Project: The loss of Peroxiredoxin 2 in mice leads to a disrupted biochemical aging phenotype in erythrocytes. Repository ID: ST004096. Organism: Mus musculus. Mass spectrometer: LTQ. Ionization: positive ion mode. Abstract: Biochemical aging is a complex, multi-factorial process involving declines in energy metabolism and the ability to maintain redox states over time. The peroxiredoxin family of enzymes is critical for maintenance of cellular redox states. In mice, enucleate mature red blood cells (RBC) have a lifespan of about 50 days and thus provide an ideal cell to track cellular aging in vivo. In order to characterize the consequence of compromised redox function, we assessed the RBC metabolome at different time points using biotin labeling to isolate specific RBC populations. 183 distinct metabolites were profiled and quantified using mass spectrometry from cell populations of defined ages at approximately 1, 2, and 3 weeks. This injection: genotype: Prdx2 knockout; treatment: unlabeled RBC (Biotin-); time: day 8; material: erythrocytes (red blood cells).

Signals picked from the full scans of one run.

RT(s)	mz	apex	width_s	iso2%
384	152.1	1.0e5	35	-
384	151.1	2.8e5	21	-
384	195.8	1.1e6	16	-
386	185.1	9.9e4	30	-
386	198.0	3.2e5	6	-
386	135.1	2.3e5	10	-
386	182.0	1.8e5	24	-
386	150.1	1.7e5	10	-
386	209.8	1.7e5	28	-
386	127.2	1.7e5	2	-
386	169.1	1.4e5	38	-
386	168.1	1.1e5	44	-
388	164.0	2.2e5	23	-
388	193.9	9.9e4	16	-
388	195.2	1.8e5	5	-
388	394.4	9.4e4	6	-
397	148.1	1.5e5	2	-
402	148.1	2.1e5	2	-
402	129.1	9.6e4	2	-
402	147.1	9.4e4	3	-
